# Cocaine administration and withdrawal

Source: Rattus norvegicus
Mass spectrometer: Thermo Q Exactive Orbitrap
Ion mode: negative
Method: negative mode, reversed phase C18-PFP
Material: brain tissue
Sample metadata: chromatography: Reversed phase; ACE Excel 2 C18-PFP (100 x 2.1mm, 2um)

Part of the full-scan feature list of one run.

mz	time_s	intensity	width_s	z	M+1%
339.4	336	1.6e4	2	-	-
583.5	336	1.5e4	2	1	49
369.3	336	1.5e4	2	-	-
685.3	336	1.5e4	4	-	-
650.8	336	1.5e4	2	-	-
924.7	336	1.5e4	5	-	-
824.8	336	1.4e4	3	-	-
791.6	336	1.4e4	8	-	-
464.4	336	1.3e4	3	-	-
879.3	336	1.2e4	4	-	-
466.4	336	1.1e4	2	-	-
606.8	336	1.1e4	3	-	-
448.6	336	1.0e4	5	-	-
554.3	336	1.0e4	2	-	-
950.1	336	8.9e3	2	-	-
783.7	336	8.5e3	4	-	-
340.3	336	8.3e3	3	-	-
167.1	336	7.9e3	4	-	-
155.1	336	7.5e3	2	-	-
817.5	336	6.8e3	2	-	-
375.4	336	6.6e3	3	-	-
909.2	337	2.8e4	2	-	-
895.7	337	2.5e4	2	-	-
761.7	337	2.0e4	5	-	-
952.4	337	2.0e4	4	-	-
593.3	337	1.8e4	4	-	-
744.3	337	1.3e4	5	-	-
169.1	337	1.3e4	6	-	-
449.3	337	1.2e4	3	-	-
423.5	337	1.2e4	7	-	-
383.2	337	1.1e4	4	-	-
919.5	337	1.1e4	3	-	-
679.3	337	9.8e3	3	-	-
439.3	337	8.9e3	2	-	-
201.1	337	8.9e3	2	-	-
477.8	337	8.8e3	3	-	-
999.4	337	7.7e3	2	-	-
748.7	337	7.6e3	3	-	-
158.2	337	7.5e3	10	-	-
814.6	337	7.2e3	3	-	-
489.6	337	7.0e3	4	-	-
640.5	337	7.0e3	4	-	-
984.4	337	6.8e3	2	-	-
956.2	337	3.6e4	5	-	-
591.9	337	2.8e4	3	-	-
924.1	337	2.5e4	8	-	-
958.3	337	2.4e4	5	-	-
828.7	337	2.0e4	3	-	-
324.4	337	1.4e4	4	-	-
481.4	337	1.2e4	8	-	-
719.7	337	1.1e4	8	-	-
668.6	337	1.1e4	9	-	-
743.4	337	9.6e3	5	-	-
795.2	337	7.9e3	4	-	-
800.5	337	7.6e3	3	-	-
734.6	337	6.5e3	3	-	-
849.1	338	3.6e4	4	-	-
885.4	338	2.7e4	38	-	-
574.8	338	1.3e4	2	-	-
945.4	338	1.2e4	9	-	-
819.5	338	1.1e4	5	-	-
404.3	338	1.1e4	5	-	-
715.6	338	9.0e3	10	-	-
926.2	338	1.7e4	4	-	-
912.8	338	1.5e4	2	-	-
909.7	338	1.3e4	5	-	-
908.8	338	1.2e4	3	-	-
967.1	338	9.6e3	7	-	-
893.2	338	9.5e3	9	-	-
813.6	338	7.4e3	3	-	-
287.4	338	6.3e3	6	-	-
733.9	338	6.2e3	2	-	-
854.3	339	2.0e4	6	-	-
939.6	339	1.8e4	2	-	-
355.1	339	1.7e4	3	-	-
911.2	339	1.7e4	12	-	-
914.2	339	1.5e4	8	-	-
980.5	339	1.4e4	8	-	-
973.6	339	1.4e4	2	-	-
393.8	339	1.4e4	3	-	-
562.6	339	1.3e4	3	-	-
845.5	339	1.2e4	5	-	-
784.7	339	1.0e4	10	-	-
348.4	339	8.9e3	8	-	-
574.2	339	8.8e3	2	-	-
277.3	339	7.4e3	2	-	-
752.8	339	6.3e3	2	-	-
498.9	339	6.2e3	3	-	-
801.0	339	6.0e3	4	-	-
275.3	339	3.6e4	2	-	-
392.2	339	3.0e4	5	-	-
219.2	339	2.6e4	2	-	-
959.2	339	2.2e4	4	-	-
257.3	339	2.0e4	2	-	-
797.0	339	1.9e4	4	-	-
995.5	339	9.2e3	7	-	-
289.2	339	8.5e3	2	-	-
416.1	339	8.2e3	5	-	-
757.6	339	7.1e3	3	-	-
548.2	339	6.0e3	3	-	-
934.4	339	1.2e4	3	-	-
637.1	339	1.1e4	3	-	-
867.8	339	8.2e3	5	-	-
264.2	339	6.9e3	3	-	-
756.7	339	6.2e3	5	-	-
576.0	339	6.2e3	3	-	-
414.6	339	5.9e3	8	-	-
349.4	339	5.8e3	2	-	-
956.4	340	3.1e4	3	-	-
393.0	340	2.9e4	5	-	-
897.3	340	2.4e4	6	-	-
666.0	340	1.8e4	3	-	-
295.3	340	1.7e4	2	-	-
941.3	340	1.6e4	4	-	-
729.7	340	1.2e4	5	-	-
639.8	340	1.0e4	2	-	-
407.4	340	1.0e4	6	-	-
536.6	340	1.0e4	4	-	-
954.6	340	9.2e3	4	-	-
969.4	340	7.9e3	2	-	-
865.4	340	6.5e3	3	-	-
796.2	340	3.4e4	3	-	-
883.8	340	2.0e4	3	-	-
979.9	340	1.9e4	8	-	-
617.7	340	1.8e4	2	1	34
597.1	340	1.1e4	11	-	-
269.3	340	9.6e3	4	-	-
538.5	340	8.9e3	3	-	-
786.0	340	8.1e3	4	-	-
669.7	340	7.7e3	8	-	-
806.4	340	6.6e3	3	-	-
950.2	340	6.0e3	4	-	-
718.6	341	2.2e4	33	-	-
115.0	341	2.0e4	43	-	-
113.0	341	1.5e4	7	-	-
913.5	341	1.5e4	5	-	-
892.1	341	1.4e4	2	-	-
604.8	341	1.3e4	3	1	57
773.7	341	1.2e4	12	-	-
915.2	341	1.2e4	9	-	-
317.3	341	1.1e4	3	-	-
707.3	341	1.0e4	8	-	-
853.6	341	9.6e3	5	-	-
951.2	341	7.8e3	2	-	-
373.3	341	7.8e3	4	-	-
341.4	341	7.2e3	2	-	-
416.4	341	6.0e3	2	-	-
904.3	341	2.2e4	5	-	-
336.4	341	1.6e4	5	-	-
838.6	341	1.5e4	4	-	-
356.9	341	1.0e4	3	-	-
682.7	341	1.0e4	5	-	-
922.2	341	9.7e3	3	-	-
993.8	341	9.4e3	8	1	78
637.9	341	9.3e3	3	-	-
907.1	341	8.7e3	1	-	-
730.5	341	2.2e4	5	-	-
282.5	341	1.5e4	5	-	-
694.6	341	1.1e4	9	-	-
909.3	341	1.1e4	2	-	-
971.1	341	9.1e3	4	-	-
787.4	341	7.0e3	3	-	-
474.7	341	6.2e3	5	-	-
270.3	341	6.0e3	2	-	-
425.4	341	5.8e3	1	-	-
900.3	342	3.5e4	14	-	-
916.7	342	1.5e4	5	-	-
869.1	342	1.5e4	8	-	-
790.8	342	1.5e4	9	-	-
919.2	342	1.3e4	4	-	-
946.2	342	1.3e4	3	-	-
594.0	342	8.7e3	2	-	-
374.5	342	8.1e3	3	-	-
700.7	342	8.0e3	6	-	-
976.2	342	6.2e3	8	-	-
429.1	342	6.2e3	6	-	-
397.4	342	6.1e3	6	-	-
609.7	342	5.6e3	4	-	-
347.4	342	3.0e4	18	-	-
679.4	342	2.7e4	2	1	34
856.6	342	1.9e4	1	-	-
795.8	342	1.8e4	5	-	-
797.6	342	1.7e4	6	-	-
818.6	342	1.7e4	16	-	-
964.8	342	1.3e4	7	-	-
918.3	342	1.3e4	7	-	-
934.9	342	1.1e4	2	-	-
883.4	342	1.0e4	6	-	-
421.4	342	9.5e3	7	-	-
842.7	342	9.0e3	3	-	-
821.4	342	8.8e3	5	-	-
358.3	342	8.4e3	6	-	-
704.7	342	8.3e3	3	-	-
996.0	342	7.8e3	3	-	-
229.0	342	7.6e3	3	-	-
923.4	342	7.6e3	5	-	-
678.6	342	7.2e3	6	-	-
992.9	342	6.9e3	4	-	-
575.6	342	6.4e3	3	1	57
564.7	342	6.0e3	4	-	-
